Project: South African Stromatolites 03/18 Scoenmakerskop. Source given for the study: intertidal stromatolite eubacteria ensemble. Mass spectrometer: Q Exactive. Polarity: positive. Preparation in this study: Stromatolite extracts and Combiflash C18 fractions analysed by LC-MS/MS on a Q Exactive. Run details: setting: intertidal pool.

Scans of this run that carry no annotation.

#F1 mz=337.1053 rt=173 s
76.917   5
185.887   6
265.923   5
302.085   5
337.104   100

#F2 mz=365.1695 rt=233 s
76.940   2
140.143   8
146.982   27
164.151   3
164.992   8
203.044   5
212.073   3
247.072   17
265.081   35
321.142   4
365.168   100

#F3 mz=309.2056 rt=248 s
81.070   8
83.086   6
93.070   12
95.086   9
107.086   10
109.101   14
111.081   9
113.060   10
121.101   25
123.081   32
125.096   9
133.101   8
137.096   10
139.112   10
147.117   10
153.091   7
159.117   10
163.112   18
251.165   17
263.200   7
291.196   10
309.204   100

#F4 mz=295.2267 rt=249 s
81.070   32
85.065   15
93.070   30
95.086   51
99.044   32
107.086   45
109.101   33
119.086   19
121.101   72
123.081   47
125.096   37
133.102   15
135.117   27
137.133   15
139.112   20
149.133   49
161.133   18
172.142   18
177.164   100
201.164   23
277.217   37
295.225   89

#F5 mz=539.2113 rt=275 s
89.983   2
120.081   7
125.111   3
143.043   3
195.063   19
219.150   4
247.146   4
248.148   4
267.149   3
281.100   42
300.969   3
301.003   3
367.138   17
394.216   3
453.175   10
494.287   4
539.211   100

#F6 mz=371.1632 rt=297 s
81.070   8
93.070   4
95.085   6
109.101   4
119.085   5
121.102   5
133.065   8
142.089   4
157.102   6
166.049   4
268.264   5
278.817   4
307.207   6
371.163   100

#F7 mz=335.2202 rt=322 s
95.086   2
119.085   2
133.102   3
145.103   2
149.024   7
299.238   2
317.248   6
318.052   3
325.215   2
335.220   100

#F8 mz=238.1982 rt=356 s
75.026   10
77.042   9
79.021   5
91.058   60
93.037   14
105.073   5
114.073   4
115.094   27
133.104   100
151.115   5
156.121   9
159.120   4
215.183   31
238.198   5

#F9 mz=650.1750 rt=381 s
147.044   4
151.075   5
160.076   4
161.060   7
177.037   5
189.054   8
215.107   7
243.102   3
255.072   8
256.079   29
279.078   7
284.074   19
286.090   26
315.055   3
474.137   17
528.191   7
546.151   5
564.161   100
600.138   79

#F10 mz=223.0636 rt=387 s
91.905   56
112.967   63
140.962   100
149.024   71
223.064   99

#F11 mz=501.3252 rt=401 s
85.014   3
160.807   3
203.921   2
236.128   3
333.241   24
415.316   3
483.380   8
501.319   100

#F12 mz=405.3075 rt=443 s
149.023   6
250.179   16
263.173   28
341.027   3
358.306   6
405.306   100
